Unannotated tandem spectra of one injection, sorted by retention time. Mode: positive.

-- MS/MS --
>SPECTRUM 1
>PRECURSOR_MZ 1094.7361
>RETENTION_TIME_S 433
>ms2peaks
186.150 : 22
199.182 : 11
227.174 : 25
299.231 : 10
326.236 : 9
328.185 : 25
328.248 : 8
356.241 : 100
357.244 : 18
414.261 : 15
441.270 : 91
442.270 : 27
469.326 : 93
470.329 : 27
582.410 : 44
583.412 : 21
681.478 : 25
1094.739 : 32

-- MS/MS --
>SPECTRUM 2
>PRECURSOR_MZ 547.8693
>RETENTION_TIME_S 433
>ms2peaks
102.059 : 56
185.166 : 23
186.149 : 55
199.180 : 73
201.124 : 54
213.160 : 27
215.102 : 34
226.216 : 100
227.175 : 78
229.114 : 27
328.187 : 82
328.245 : 48
342.206 : 22
356.241 : 84
357.250 : 20
441.272 : 38
455.282 : 19
513.327 : 24

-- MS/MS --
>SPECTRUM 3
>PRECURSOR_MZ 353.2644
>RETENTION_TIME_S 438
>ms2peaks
95.091 : 5
98.974 : 5
109.111 : 8
146.965 : 6
149.015 : 12
153.081 : 6
163.076 : 6
166.087 : 4
193.041 : 5
231.145 : 6
253.101 : 5
257.161 : 4
295.188 : 5
313.209 : 7
331.202 : 7
339.144 : 6
351.159 : 5
353.263 : 100

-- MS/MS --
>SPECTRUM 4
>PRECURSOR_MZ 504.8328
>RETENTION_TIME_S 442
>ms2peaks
102.058 : 23
185.166 : 19
195.175 : 41
199.181 : 88
201.124 : 69
213.160 : 17
215.103 : 18
227.175 : 100
229.118 : 36
245.185 : 29
296.221 : 19
324.215 : 52
328.185 : 52
342.207 : 35
342.219 : 38
395.264 : 17
437.297 : 19
441.268 : 37

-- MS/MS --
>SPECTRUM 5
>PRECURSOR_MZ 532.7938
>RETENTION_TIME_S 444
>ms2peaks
102.061 : 6
132.106 : 18
195.171 : 8
228.233 : 100
229.233 : 19
230.238 : 7
245.187 : 9
386.093 : 6
425.208 : 8
451.181 : 7
469.179 : 8
483.218 : 9
485.203 : 8
497.192 : 14
510.213 : 10
511.190 : 8
515.195 : 9
530.402 : 29

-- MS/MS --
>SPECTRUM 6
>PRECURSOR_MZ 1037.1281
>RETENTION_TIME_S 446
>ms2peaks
229.123 : 8
324.216 : 7
328.184 : 7
342.203 : 7
356.247 : 7
441.271 : 11
459.279 : 5
568.388 : 6
685.446 : 30
686.449 : 14
703.401 : 9
1008.660 : 13
1009.667 : 7
1031.659 : 11
1032.553 : 5
1032.652 : 100
1033.655 : 70
1034.667 : 20

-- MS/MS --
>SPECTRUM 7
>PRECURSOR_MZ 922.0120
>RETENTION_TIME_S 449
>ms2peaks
129.104 : 5
194.166 : 5
195.009 : 6
209.072 : 4
227.173 : 5
255.086 : 5
301.119 : 7
314.272 : 5
335.000 : 4
523.425 : 4
523.470 : 13
524.482 : 11
586.275 : 5
619.249 : 5
687.471 : 5
790.010 : 9
824.583 : 6
922.015 : 100

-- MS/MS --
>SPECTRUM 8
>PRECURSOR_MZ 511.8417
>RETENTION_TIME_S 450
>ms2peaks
102.061 : 22
130.055 : 12
195.176 : 12
199.181 : 62
200.183 : 11
201.124 : 53
227.174 : 100
228.178 : 10
229.117 : 37
245.187 : 14
256.264 : 46
283.260 : 42
296.216 : 15
324.218 : 38
342.201 : 45
343.205 : 17
455.288 : 23
456.285 : 17

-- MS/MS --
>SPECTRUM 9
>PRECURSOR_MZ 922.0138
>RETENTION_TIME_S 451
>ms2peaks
175.150 : 5
228.187 : 4
229.112 : 5
295.236 : 7
301.121 : 4
302.146 : 6
338.096 : 4
420.013 : 4
437.207 : 4
456.332 : 4
523.464 : 19
524.469 : 8
545.952 : 4
552.368 : 4
568.428 : 4
693.426 : 4
875.585 : 4
922.012 : 100

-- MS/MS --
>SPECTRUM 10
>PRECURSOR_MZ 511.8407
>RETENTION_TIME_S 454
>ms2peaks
102.059 : 26
132.104 : 16
185.165 : 22
199.180 : 87
201.124 : 61
209.189 : 25
213.159 : 17
215.101 : 21
227.175 : 100
228.180 : 15
229.119 : 45
245.186 : 29
310.232 : 15
328.185 : 47
338.229 : 39
342.201 : 48
356.239 : 27
441.267 : 35

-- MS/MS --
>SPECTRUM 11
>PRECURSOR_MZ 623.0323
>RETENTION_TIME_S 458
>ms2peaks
125.995 : 5
287.947 : 5
289.943 : 7
290.929 : 5
331.953 : 12
351.960 : 6
373.968 : 5
393.969 : 20
413.977 : 14
415.971 : 16
455.985 : 19
457.983 : 6
475.993 : 21
477.988 : 40
540.005 : 100
541.009 : 11
558.014 : 33
623.031 : 87

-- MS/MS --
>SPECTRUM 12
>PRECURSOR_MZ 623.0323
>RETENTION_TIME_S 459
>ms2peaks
287.948 : 5
289.944 : 8
291.937 : 5
331.954 : 11
333.949 : 6
351.958 : 9
393.967 : 22
395.967 : 6
413.975 : 14
415.972 : 15
455.987 : 22
457.982 : 8
475.993 : 23
477.988 : 41
540.005 : 100
541.008 : 12
558.018 : 34
623.031 : 74

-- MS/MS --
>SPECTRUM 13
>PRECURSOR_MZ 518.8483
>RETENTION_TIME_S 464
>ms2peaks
130.050 : 20
135.119 : 12
183.115 : 12
191.182 : 14
199.181 : 100
201.123 : 36
209.191 : 25
227.174 : 83
228.177 : 20
229.118 : 60
245.181 : 15
296.199 : 12
310.238 : 21
338.230 : 36
342.200 : 83
356.243 : 25
455.286 : 33
469.324 : 13

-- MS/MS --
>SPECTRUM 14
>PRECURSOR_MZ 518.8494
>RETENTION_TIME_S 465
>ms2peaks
102.060 : 37
130.050 : 19
135.115 : 13
199.181 : 100
201.126 : 63
209.190 : 18
226.215 : 15
227.175 : 88
229.119 : 45
245.181 : 28
338.232 : 45
340.265 : 13
342.203 : 50
343.210 : 18
356.241 : 21
360.207 : 17
409.276 : 21
451.315 : 15

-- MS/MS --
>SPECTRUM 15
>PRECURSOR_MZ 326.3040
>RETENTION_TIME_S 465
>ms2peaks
95.089 : 14
109.106 : 23
111.044 : 8
124.080 : 8
145.114 : 6
187.097 : 6
239.206 : 8
252.130 : 6
282.158 : 6
323.171 : 7
326.303 : 100

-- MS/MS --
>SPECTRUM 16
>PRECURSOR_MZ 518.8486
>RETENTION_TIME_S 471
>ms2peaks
102.058 : 30
183.113 : 16
199.182 : 91
201.124 : 78
205.195 : 16
213.158 : 20
223.205 : 26
227.175 : 100
229.117 : 47
240.231 : 19
245.183 : 18
324.251 : 19
328.184 : 56
342.202 : 25
352.247 : 41
370.258 : 36
441.268 : 35
483.345 : 17

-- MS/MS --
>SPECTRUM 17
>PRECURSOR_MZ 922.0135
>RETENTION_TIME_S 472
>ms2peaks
227.171 : 6
241.017 : 7
255.146 : 12
267.265 : 18
268.262 : 6
302.128 : 6
341.298 : 20
342.302 : 6
415.228 : 9
416.235 : 6
435.244 : 6
507.280 : 10
509.286 : 6
523.471 : 24
524.483 : 6
549.308 : 5
559.519 : 5
922.013 : 100

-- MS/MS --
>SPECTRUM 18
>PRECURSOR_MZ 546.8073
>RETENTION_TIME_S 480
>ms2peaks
132.106 : 60
133.102 : 100
149.097 : 57
213.152 : 64
352.239 : 32
356.107 : 27
358.108 : 33
384.106 : 26
416.135 : 26
425.201 : 41
426.707 : 27
465.191 : 42
485.199 : 41
497.194 : 92
500.187 : 26
528.235 : 29
530.234 : 27
532.239 : 32

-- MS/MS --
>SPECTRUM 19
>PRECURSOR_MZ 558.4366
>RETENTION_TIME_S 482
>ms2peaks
256.262 : 100
257.266 : 17
558.434 : 32

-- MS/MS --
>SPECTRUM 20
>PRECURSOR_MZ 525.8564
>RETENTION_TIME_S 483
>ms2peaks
102.060 : 34
105.072 : 18
130.056 : 17
133.103 : 96
199.177 : 54
201.122 : 43
213.158 : 30
219.208 : 17
227.175 : 100
229.114 : 47
237.220 : 19
245.184 : 20
256.263 : 23
328.184 : 60
342.200 : 34
366.265 : 24
384.272 : 34
441.274 : 33

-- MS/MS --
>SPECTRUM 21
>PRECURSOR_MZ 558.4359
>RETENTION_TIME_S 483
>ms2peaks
256.262 : 100
257.266 : 18
558.436 : 34

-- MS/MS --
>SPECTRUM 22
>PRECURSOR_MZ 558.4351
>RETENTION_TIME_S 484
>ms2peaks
256.263 : 100
257.266 : 18
558.436 : 36

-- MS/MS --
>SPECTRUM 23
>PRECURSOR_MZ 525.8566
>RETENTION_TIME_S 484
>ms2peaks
133.104 : 100
134.106 : 14
147.082 : 10
185.167 : 12
199.180 : 54
201.123 : 32
227.174 : 69
228.179 : 13
229.116 : 18
237.219 : 18
254.244 : 8
328.184 : 21
338.266 : 13
342.200 : 27
366.266 : 21
384.270 : 25
413.274 : 8
441.269 : 14

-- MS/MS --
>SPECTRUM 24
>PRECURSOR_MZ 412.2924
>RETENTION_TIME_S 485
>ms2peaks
103.047 : 16
112.080 : 11
123.121 : 11
129.106 : 30
186.111 : 23
204.128 : 15
221.145 : 10
266.078 : 14
283.104 : 32
284.088 : 20
285.097 : 10
285.239 : 79
286.247 : 16
299.257 : 40
300.250 : 10
301.117 : 100
313.269 : 74
314.275 : 14

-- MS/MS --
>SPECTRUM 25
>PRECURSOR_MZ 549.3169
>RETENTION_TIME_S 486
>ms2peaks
195.111 : 3
199.180 : 3
210.178 : 2
228.143 : 2
242.033 : 2
253.147 : 3
280.268 : 2
315.152 : 3
355.073 : 2
356.118 : 3
372.179 : 2
399.196 : 2
401.231 : 6
425.213 : 2
441.090 : 2
492.281 : 2
536.252 : 3
549.314 : 100

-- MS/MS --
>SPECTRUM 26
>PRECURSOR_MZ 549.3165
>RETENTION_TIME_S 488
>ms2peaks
109.106 : 3
135.063 : 4
137.068 : 4
137.095 : 3
163.073 : 4
165.094 : 3
193.066 : 4
207.109 : 3
253.147 : 3
271.073 : 3
340.160 : 3
401.227 : 18
402.216 : 4
448.366 : 3
474.434 : 5
494.007 : 3
547.812 : 3
549.316 : 100

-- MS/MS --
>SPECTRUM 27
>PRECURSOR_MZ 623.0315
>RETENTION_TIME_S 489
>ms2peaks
125.994 : 6
289.942 : 8
291.938 : 8
331.954 : 11
351.961 : 7
353.953 : 7
393.969 : 24
395.965 : 6
413.975 : 16
415.971 : 18
455.984 : 20
457.982 : 9
475.995 : 23
477.988 : 38
540.006 : 100
541.010 : 11
558.015 : 33
623.031 : 83

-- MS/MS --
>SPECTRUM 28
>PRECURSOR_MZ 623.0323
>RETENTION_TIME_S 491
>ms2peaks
287.946 : 6
289.941 : 10
331.952 : 13
351.956 : 9
353.957 : 6
391.975 : 5
393.971 : 24
413.976 : 19
415.971 : 13
455.986 : 22
457.981 : 7
475.991 : 20
477.989 : 42
478.989 : 6
540.006 : 100
541.007 : 11
558.016 : 32
623.032 : 89

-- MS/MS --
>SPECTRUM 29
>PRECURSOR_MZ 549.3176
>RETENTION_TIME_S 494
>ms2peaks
115.080 : 1
136.080 : 1
140.067 : 1
167.070 : 1
169.124 : 1
211.147 : 1
253.148 : 1
315.150 : 3
316.161 : 2
384.100 : 1
401.230 : 13
402.232 : 4
494.017 : 1
522.609 : 1
530.442 : 1
547.406 : 1
547.429 : 1
549.317 : 100

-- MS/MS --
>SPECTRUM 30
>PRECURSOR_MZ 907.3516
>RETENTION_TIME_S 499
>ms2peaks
97.109 : 1
119.091 : 1
515.199 : 2
516.199 : 1
572.154 : 1
649.210 : 1
690.238 : 1
768.294 : 1
769.308 : 1
885.363 : 1
886.382 : 2
887.370 : 2
887.433 : 1
888.372 : 1
907.354 : 100

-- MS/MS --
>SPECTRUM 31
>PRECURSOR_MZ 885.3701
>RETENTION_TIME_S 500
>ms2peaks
119.089 : 100
120.091 : 23
337.018 : 10
357.117 : 10
377.056 : 14
455.112 : 14
571.162 : 9
611.202 : 11
649.221 : 48
650.214 : 18
689.248 : 34
729.296 : 10
767.286 : 46
768.301 : 29
807.245 : 9
807.317 : 35
808.315 : 20
885.367 : 66

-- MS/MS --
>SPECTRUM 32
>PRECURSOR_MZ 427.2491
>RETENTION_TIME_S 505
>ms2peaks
179.001 : 20
180.978 : 30
194.995 : 24
197.011 : 57
198.995 : 22
213.005 : 37
214.985 : 27
217.000 : 33
229.006 : 83
231.013 : 26
232.998 : 100
233.996 : 24
247.012 : 83
248.984 : 22
265.072 : 51
279.089 : 22
281.063 : 31
427.248 : 38

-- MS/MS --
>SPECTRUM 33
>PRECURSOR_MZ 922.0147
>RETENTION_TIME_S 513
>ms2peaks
95.093 : 5
123.041 : 5
137.029 : 4
196.105 : 4
198.975 : 4
306.966 : 4
313.269 : 4
320.013 : 5
353.903 : 5
361.091 : 5
381.202 : 5
384.742 : 5
416.454 : 6
523.465 : 9
537.483 : 15
554.524 : 5
577.064 : 5
922.016 : 100

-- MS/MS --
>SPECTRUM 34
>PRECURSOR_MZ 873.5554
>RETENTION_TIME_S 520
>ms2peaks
101.062 : 3
127.042 : 5
164.005 : 3
166.014 : 4
191.075 : 3
202.120 : 3
223.105 : 3
239.121 : 4
284.822 : 3
292.198 : 4
299.262 : 3
365.101 : 5
631.332 : 15
632.329 : 4
645.321 : 4
646.346 : 3
701.477 : 3
873.559 : 100

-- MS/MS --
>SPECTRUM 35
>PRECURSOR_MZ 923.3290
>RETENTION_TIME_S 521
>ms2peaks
531.172 : 66
532.177 : 22
533.176 : 4
534.170 : 3
923.331 : 100

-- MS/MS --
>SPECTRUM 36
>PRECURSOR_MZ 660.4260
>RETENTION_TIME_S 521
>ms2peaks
104.068 : 6
133.104 : 100
134.104 : 8
147.058 : 6
147.082 : 30
149.100 : 21
150.102 : 9
153.095 : 11
171.105 : 5
172.105 : 7
191.107 : 8
194.104 : 5
223.159 : 7
319.191 : 23
320.192 : 9
495.265 : 6
523.469 : 13
615.361 : 5

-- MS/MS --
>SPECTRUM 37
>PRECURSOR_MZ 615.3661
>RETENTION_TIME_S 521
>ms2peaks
95.086 : 4
105.073 : 14
112.090 : 6
133.103 : 100
134.103 : 13
147.082 : 28
149.098 : 18
150.104 : 13
155.087 : 4
171.098 : 6
187.115 : 5
255.168 : 4
341.306 : 5
539.988 : 4

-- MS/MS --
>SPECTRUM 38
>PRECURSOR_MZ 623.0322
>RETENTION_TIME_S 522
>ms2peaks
269.934 : 7
289.942 : 7
290.928 : 7
331.953 : 14
351.960 : 10
393.970 : 26
395.965 : 6
413.975 : 16
415.971 : 19
455.985 : 21
457.982 : 9
475.991 : 25
477.988 : 40
478.991 : 6
540.005 : 100
541.011 : 13
558.016 : 35
623.032 : 95

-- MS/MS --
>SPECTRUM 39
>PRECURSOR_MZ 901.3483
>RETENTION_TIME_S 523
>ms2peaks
119.090 : 5
219.174 : 100
220.176 : 12
393.164 : 5
899.604 : 39

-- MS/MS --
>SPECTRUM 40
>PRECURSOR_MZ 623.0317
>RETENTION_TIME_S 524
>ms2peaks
289.946 : 8
290.927 : 6
309.949 : 6
331.953 : 16
351.957 : 10
353.954 : 7
393.969 : 23
413.975 : 16
415.971 : 18
455.984 : 19
457.981 : 6
475.993 : 25
477.988 : 42
478.991 : 6
540.006 : 100
541.007 : 12
558.018 : 34
623.032 : 88

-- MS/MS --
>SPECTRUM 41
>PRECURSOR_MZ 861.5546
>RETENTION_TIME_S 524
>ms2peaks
149.064 : 5
163.114 : 9
219.175 : 7
267.119 : 9
415.174 : 100
416.178 : 24
471.237 : 85
472.240 : 30
473.241 : 8
527.301 : 76
528.303 : 23
529.303 : 5
563.231 : 16
581.236 : 11
619.289 : 17
620.290 : 7
675.355 : 10
676.354 : 5

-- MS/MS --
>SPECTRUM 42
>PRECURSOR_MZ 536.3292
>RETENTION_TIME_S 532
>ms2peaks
147.120 : 9
253.042 : 88
254.044 : 10
271.053 : 8
282.278 : 11
309.104 : 90
310.105 : 19
327.114 : 10
365.166 : 100
366.173 : 19
383.176 : 5
421.229 : 9

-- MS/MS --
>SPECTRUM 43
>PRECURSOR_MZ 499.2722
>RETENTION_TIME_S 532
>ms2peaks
99.053 : 8
123.037 : 6
131.071 : 7
142.147 : 6
144.064 : 6
162.910 : 5
167.100 : 5
191.107 : 7
195.054 : 9
202.986 : 6
233.193 : 7
247.166 : 5
253.051 : 5
295.155 : 6
297.217 : 7
499.274 : 100

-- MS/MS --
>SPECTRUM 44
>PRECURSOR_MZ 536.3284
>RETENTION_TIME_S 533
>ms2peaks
147.119 : 7
253.042 : 100
254.046 : 11
271.053 : 12
282.276 : 16
309.103 : 93
310.104 : 16
327.117 : 6
365.165 : 84
366.170 : 14
383.179 : 4
421.229 : 8

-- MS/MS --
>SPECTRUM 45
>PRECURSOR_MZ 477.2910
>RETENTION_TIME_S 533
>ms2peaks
137.136 : 5
147.116 : 7
151.153 : 6
177.009 : 5
201.113 : 6
253.041 : 100
254.044 : 15
257.069 : 4
271.055 : 7
309.103 : 36
327.111 : 5
365.175 : 8
366.169 : 5

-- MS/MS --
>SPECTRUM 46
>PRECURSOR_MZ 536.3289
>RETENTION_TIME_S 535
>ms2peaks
147.118 : 10
220.100 : 5
253.041 : 83
254.047 : 25
255.054 : 5
271.047 : 12
282.275 : 50
283.283 : 7
299.311 : 7
307.112 : 7
309.104 : 100
310.110 : 13
327.119 : 9
363.782 : 4
365.166 : 74
366.167 : 28
383.182 : 7
421.226 : 12

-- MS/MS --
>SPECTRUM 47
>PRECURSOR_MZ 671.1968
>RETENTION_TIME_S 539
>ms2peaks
128.146 : 4
467.107 : 100
468.110 : 26
469.103 : 13

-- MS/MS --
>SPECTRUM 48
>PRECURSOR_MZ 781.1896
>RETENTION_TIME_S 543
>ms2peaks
167.058 : 11
223.061 : 10
224.063 : 12
299.062 : 7
300.067 : 11
301.054 : 14
303.017 : 8
355.067 : 23
356.068 : 20
357.066 : 28
359.031 : 9
360.026 : 13
371.098 : 13
373.090 : 8
429.086 : 7
430.089 : 11
431.082 : 7
781.191 : 100

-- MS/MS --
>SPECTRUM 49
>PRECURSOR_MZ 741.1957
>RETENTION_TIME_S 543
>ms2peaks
149.047 : 10
167.056 : 60
195.003 : 19
221.086 : 8
225.044 : 21
226.044 : 13
239.094 : 30
281.048 : 11
285.004 : 15
299.060 : 100
300.061 : 23
301.057 : 16
343.003 : 9
344.974 : 20
355.070 : 13
359.029 : 33
360.029 : 17
415.031 : 16

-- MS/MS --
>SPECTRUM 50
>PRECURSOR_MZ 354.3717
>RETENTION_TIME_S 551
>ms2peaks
100.074 : 6
119.088 : 13
137.057 : 6
137.138 : 5
149.134 : 8
179.140 : 6
182.087 : 6
191.107 : 7
195.105 : 8
200.200 : 7
256.121 : 5
268.208 : 5
310.355 : 6
352.352 : 15
354.373 : 100

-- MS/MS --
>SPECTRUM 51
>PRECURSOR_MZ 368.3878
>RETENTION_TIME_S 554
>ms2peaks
123.041 : 2
130.161 : 10
165.048 : 2
198.865 : 2
200.200 : 2
237.116 : 2
253.084 : 1
256.210 : 3
256.259 : 4
257.139 : 2
269.130 : 2
281.141 : 2
284.299 : 2
312.276 : 2
312.326 : 17
313.337 : 3
331.144 : 1
368.386 : 100

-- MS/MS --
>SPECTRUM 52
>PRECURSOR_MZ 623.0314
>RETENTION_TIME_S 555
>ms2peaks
269.935 : 7
289.940 : 11
331.953 : 13
333.949 : 6
351.959 : 11
353.957 : 7
393.971 : 23
395.962 : 6
413.975 : 16
415.968 : 15
455.985 : 21
457.983 : 9
475.992 : 28
477.988 : 36
540.005 : 100
541.008 : 16
558.016 : 34
623.031 : 87

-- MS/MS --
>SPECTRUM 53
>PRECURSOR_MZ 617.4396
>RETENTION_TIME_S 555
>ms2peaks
190.968 : 17
206.963 : 19
290.933 : 18
351.964 : 18
393.966 : 28
457.991 : 17
475.375 : 33
475.990 : 26
477.989 : 54
539.947 : 23
540.010 : 100
555.418 : 15
557.447 : 19
558.012 : 62
559.371 : 15
571.422 : 14
615.431 : 34
617.441 : 67

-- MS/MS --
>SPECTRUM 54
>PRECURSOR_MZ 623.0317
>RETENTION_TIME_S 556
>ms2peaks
287.948 : 6
289.943 : 6
331.954 : 14
351.960 : 11
353.958 : 6
373.966 : 6
393.968 : 28
413.974 : 13
415.973 : 15
455.984 : 21
457.980 : 7
475.992 : 27
477.989 : 36
540.006 : 100
541.008 : 12
558.015 : 32
559.019 : 6
623.032 : 94

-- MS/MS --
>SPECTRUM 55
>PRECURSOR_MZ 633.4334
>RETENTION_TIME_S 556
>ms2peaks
123.041 : 5
255.172 : 5
335.025 : 5
337.157 : 8
391.040 : 6
403.047 : 5
417.301 : 30
418.301 : 16
419.278 : 9
475.375 : 100
476.368 : 28
477.363 : 6
573.502 : 6
577.361 : 9
589.397 : 5
589.452 : 6
631.408 : 6
631.460 : 11

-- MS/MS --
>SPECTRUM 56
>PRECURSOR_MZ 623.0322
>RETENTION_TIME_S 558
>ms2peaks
269.936 : 7
289.941 : 10
290.928 : 7
291.937 : 7
331.950 : 12
351.957 : 13
353.958 : 7
393.969 : 33
413.976 : 23
415.972 : 22
455.985 : 23
475.993 : 26
477.990 : 41
478.994 : 7
540.007 : 100
541.008 : 11
558.020 : 34
623.032 : 82

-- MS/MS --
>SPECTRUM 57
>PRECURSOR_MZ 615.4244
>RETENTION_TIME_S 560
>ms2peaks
121.066 : 2
133.064 : 2
168.077 : 2
177.051 : 17
177.085 : 3
217.090 : 2
218.125 : 2
245.114 : 17
246.118 : 6
247.121 : 2
393.295 : 38
394.301 : 11
395.308 : 2
396.307 : 2
409.228 : 2
409.291 : 4
543.373 : 2
615.420 : 100

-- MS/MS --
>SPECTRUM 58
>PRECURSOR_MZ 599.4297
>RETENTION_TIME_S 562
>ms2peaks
97.072 : 5
99.048 : 6
123.119 : 5
124.085 : 11
126.077 : 6
165.022 : 7
209.083 : 7
239.091 : 5
295.120 : 7
361.364 : 6
517.492 : 6
533.415 : 8
545.372 : 6
547.278 : 5
556.430 : 10
597.311 : 8
597.481 : 6
599.429 : 100

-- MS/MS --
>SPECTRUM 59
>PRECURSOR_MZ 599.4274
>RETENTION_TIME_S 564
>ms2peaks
151.079 : 6
181.088 : 9
207.104 : 10
207.143 : 8
208.140 : 7
209.978 : 6
225.112 : 8
240.007 : 7
258.116 : 7
293.104 : 6
333.194 : 14
373.268 : 7
397.185 : 6
545.380 : 11
555.430 : 15
556.448 : 10
597.209 : 6
599.428 : 100

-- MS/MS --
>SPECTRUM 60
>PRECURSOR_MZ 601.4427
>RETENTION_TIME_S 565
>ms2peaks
123.046 : 6
124.089 : 6
159.081 : 4
179.109 : 4
247.132 : 5
291.155 : 4
306.178 : 4
329.175 : 4
457.288 : 6
475.370 : 4
506.497 : 3
545.372 : 6
555.431 : 3
555.470 : 4
558.454 : 4
599.428 : 46
599.505 : 4
601.442 : 100

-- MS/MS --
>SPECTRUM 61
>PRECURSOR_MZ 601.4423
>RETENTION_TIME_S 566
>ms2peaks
110.082 : 6
113.065 : 5
137.097 : 5
165.055 : 5
177.083 : 4
178.101 : 5
203.088 : 5
205.120 : 4
236.142 : 7
267.083 : 4
271.123 : 4
321.139 : 4
331.166 : 4
359.203 : 5
545.371 : 7
555.440 : 6
599.432 : 51
601.442 : 100

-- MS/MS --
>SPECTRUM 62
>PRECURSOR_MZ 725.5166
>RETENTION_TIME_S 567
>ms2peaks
145.050 : 6
212.208 : 4
285.243 : 7
313.267 : 5
355.279 : 5
447.300 : 4
469.276 : 16
470.278 : 9
471.285 : 4
483.289 : 18
495.269 : 6
497.310 : 12
551.498 : 7
552.503 : 5
559.395 : 9
685.440 : 7
686.430 : 6
725.520 : 100

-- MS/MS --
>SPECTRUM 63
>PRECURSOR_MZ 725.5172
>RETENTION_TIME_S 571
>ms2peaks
226.065 : 2
285.245 : 4
299.256 : 3
313.269 : 3
447.289 : 2
461.319 : 3
469.115 : 2
469.275 : 13
470.279 : 8
483.294 : 9
497.303 : 4
537.490 : 3
551.335 : 4
551.502 : 5
608.386 : 2
647.426 : 3
685.429 : 3
725.516 : 100

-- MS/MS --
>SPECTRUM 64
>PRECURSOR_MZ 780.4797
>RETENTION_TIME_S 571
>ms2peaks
216.995 : 1
295.113 : 2
311.144 : 2
344.140 : 5
345.147 : 2
400.202 : 4
456.267 : 2
462.185 : 2
512.334 : 1
513.327 : 2
518.243 : 3
532.303 : 2
536.253 : 2
537.481 : 2
725.516 : 6
726.520 : 2
734.473 : 3
780.479 : 100

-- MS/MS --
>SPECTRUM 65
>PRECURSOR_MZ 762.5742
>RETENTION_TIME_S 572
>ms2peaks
109.109 : 12
139.078 : 6
193.195 : 6
195.006 : 33
202.182 : 6
204.068 : 6
229.221 : 7
239.236 : 12
285.240 : 100
286.245 : 16
299.256 : 19
300.263 : 8
313.269 : 78
314.272 : 18
523.465 : 44
524.479 : 29
593.321 : 6
600.421 : 6

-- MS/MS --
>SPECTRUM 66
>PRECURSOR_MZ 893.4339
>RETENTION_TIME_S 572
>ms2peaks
123.121 : 5
180.990 : 5
191.040 : 7
209.081 : 8
285.128 : 6
299.051 : 6
388.908 : 6
453.168 : 5
469.278 : 12
470.277 : 5
497.314 : 9
498.304 : 5
527.218 : 6
537.482 : 5
725.518 : 100
726.516 : 26
727.513 : 9
731.150 : 5

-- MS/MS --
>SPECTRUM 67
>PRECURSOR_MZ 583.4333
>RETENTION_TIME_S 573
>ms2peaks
109.101 : 7
205.946 : 7
216.061 : 7
219.107 : 6
221.079 : 9
235.133 : 7
282.277 : 13
285.117 : 7
299.267 : 12
299.313 : 7
300.254 : 13
313.276 : 20
328.285 : 9
331.142 : 10
341.303 : 17
455.977 : 8
558.011 : 21
583.427 : 100

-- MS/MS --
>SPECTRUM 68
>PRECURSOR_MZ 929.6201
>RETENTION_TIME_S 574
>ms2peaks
192.155 : 3
195.006 : 4
211.091 : 3
239.121 : 3
274.082 : 3
313.258 : 3
322.185 : 3
325.091 : 3
325.157 : 3
341.304 : 4
347.109 : 3
559.387 : 3
566.515 : 5
645.343 : 6
659.357 : 8
660.362 : 3
927.704 : 3
929.622 : 100

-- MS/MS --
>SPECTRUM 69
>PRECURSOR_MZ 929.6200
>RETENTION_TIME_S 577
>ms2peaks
158.151 : 2
181.083 : 2
237.118 : 2
299.253 : 6
300.258 : 3
341.301 : 4
347.096 : 1
353.217 : 2
366.120 : 2
566.509 : 2
645.344 : 12
646.345 : 4
647.366 : 2
659.360 : 1
660.359 : 1
673.380 : 3
687.398 : 6
929.617 : 100

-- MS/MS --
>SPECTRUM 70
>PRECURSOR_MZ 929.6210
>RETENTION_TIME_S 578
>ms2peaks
98.038 : 2
127.043 : 2
221.117 : 3
300.259 : 3
314.269 : 2
341.307 : 4
351.204 : 2
566.511 : 2
583.447 : 3
591.475 : 2
593.450 : 2
613.500 : 2
645.351 : 11
646.342 : 4
659.372 : 3
687.382 : 4
687.417 : 3
929.620 : 100

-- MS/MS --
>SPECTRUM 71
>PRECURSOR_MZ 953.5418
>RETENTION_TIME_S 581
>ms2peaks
107.055 : 9
149.060 : 13
163.113 : 23
205.123 : 19
415.175 : 16
416.182 : 6
471.235 : 9
563.228 : 100
564.234 : 32
565.238 : 11
619.292 : 51
620.293 : 23
675.357 : 45
676.353 : 25
711.278 : 9
731.412 : 33
732.410 : 15
733.426 : 6

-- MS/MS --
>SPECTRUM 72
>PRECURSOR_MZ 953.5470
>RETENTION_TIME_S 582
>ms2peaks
149.063 : 17
163.113 : 17
205.120 : 17
415.170 : 32
471.249 : 10
527.304 : 8
563.147 : 6
563.229 : 100
564.230 : 26
619.297 : 65
620.303 : 27
675.359 : 43
676.350 : 16
677.358 : 9
729.292 : 6
731.415 : 43
732.415 : 29
733.425 : 8

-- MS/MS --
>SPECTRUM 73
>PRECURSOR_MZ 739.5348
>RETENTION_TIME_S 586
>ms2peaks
109.105 : 4
145.056 : 5
151.152 : 3
177.075 : 3
179.192 : 3
193.082 : 3
202.085 : 4
299.253 : 7
300.260 : 3
313.272 : 5
469.280 : 3
483.297 : 27
484.292 : 8
497.308 : 18
498.334 : 4
585.447 : 7
736.496 : 5
739.533 : 100

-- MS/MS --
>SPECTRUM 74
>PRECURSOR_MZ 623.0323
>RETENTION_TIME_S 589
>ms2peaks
201.165 : 14
229.158 : 25
247.169 : 19
275.160 : 26
331.953 : 20
333.950 : 13
393.970 : 27
413.975 : 17
415.975 : 15
455.988 : 17
457.982 : 15
475.993 : 26
477.988 : 40
517.459 : 16
540.005 : 100
541.011 : 15
558.017 : 37
623.031 : 90

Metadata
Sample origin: Bacillus subtilis
MS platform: maXis
Genotype: morphotype T
Strain: EA-CB0015
Project: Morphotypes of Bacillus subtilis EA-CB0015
